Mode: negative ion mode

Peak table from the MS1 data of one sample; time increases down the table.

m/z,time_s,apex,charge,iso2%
305.016,476,7.0e4,-,-
341.013,476,6.7e4,-,-
441.051,476,5.9e4,-,-
112.999,476,5.6e4,-,-
200.021,476,4.9e4,-,-
406.080,476,4.9e4,-,-
360.058,476,4.8e4,-,-
480.117,476,4.6e4,-,-
366.040,476,4.5e4,-,-
449.107,476,3.9e4,-,-
383.066,477,3.8e4,-,-
148.034,477,3.4e5,-,-
427.054,477,1.9e5,1,-
386.035,477,1.5e5,-,-
91.022,477,1.4e5,-,-
389.056,477,1.2e5,-,-
291.036,477,1.2e5,-,-
191.029,477,9.0e4,-,-
281.015,477,7.9e4,-,-
143.072,477,7.8e4,-,-
215.056,477,6.3e4,-,-
451.090,477,6.0e4,-,-
152.981,477,5.9e4,-,-
220.179,477,5.8e4,-,-
137.025,477,4.9e4,-,-
382.036,477,4.7e4,-,-
564.960,477,4.3e4,-,-
379.016,477,4.1e4,-,-
344.043,477,3.7e4,-,-
422.004,478,6.0e4,-,-
83.014,479,3.8e5,-,-
390.037,479,2.4e5,-,-
325.019,479,1.2e5,-,-
387.037,479,1.1e5,-,-
406.993,479,1.0e5,-,-
132.030,479,9.2e4,-,-
313.005,479,9.0e4,-,-
185.112,479,9.0e4,-,-
131.035,479,8.5e4,-,-
544.966,479,5.1e4,-,-
263.041,479,5.1e4,-,-
248.091,479,5.1e4,-,-
565.008,479,4.9e4,-,-
367.033,479,4.6e4,-,-
354.068,479,4.4e4,-,-
374.055,479,4.2e4,-,-
425.074,480,4.1e4,-,-
261.026,480,3.9e5,1,-
371.048,480,3.6e5,1,-
361.023,480,3.3e5,1,-
219.176,480,3.2e5,-,-
353.038,480,2.5e5,-,-
381.032,480,2.5e5,-,-
158.994,480,2.1e5,-,-
162.041,480,2.0e5,-,-
419.069,480,2.0e5,1,-
210.034,480,1.9e5,-,-
372.027,480,1.9e5,-,-
72.993,480,1.9e5,-,-
88.988,480,1.9e5,-,-
127.999,480,1.7e5,-,-
250.987,480,1.7e5,-,-
158.010,480,1.7e5,-,-
164.039,480,1.3e5,-,-
360.027,480,1.1e5,-,-
286.026,480,1.0e5,-,-
372.039,480,9.9e4,-,-
351.075,480,9.3e4,-,-
324.047,480,8.1e4,-,-
378.038,480,7.9e4,-,-
432.084,480,7.8e4,-,-
425.004,480,7.0e4,-,-
219.015,480,6.1e4,-,-
423.005,480,6.0e4,-,-
169.099,480,5.5e4,-,-
402.030,480,5.3e4,-,-
341.037,480,5.1e4,-,-
451.000,480,5.1e4,-,-
333.011,480,4.9e4,-,-
235.046,480,4.8e4,-,-
397.943,480,4.5e4,-,-
417.949,480,4.0e4,-,-
438.966,480,3.8e4,-,-
395.029,480,3.8e4,-,-
410.059,480,3.7e4,-,-
315.017,480,3.7e4,-,-
327.017,481,1.0e5,-,-
370.012,481,9.0e4,-,-
318.064,481,4.6e4,-,-
287.022,482,4.7e5,1,-
112.988,482,4.6e5,-,-
204.015,482,3.3e5,-,-
388.034,482,2.9e5,1,-
218.031,482,2.6e5,-,-
390.049,482,2.5e5,1,-
362.054,482,2.0e5,-,-
170.053,482,1.8e5,-,-
179.020,482,1.8e5,-,-
405.030,482,1.4e5,1,40
84.009,482,1.2e5,-,-
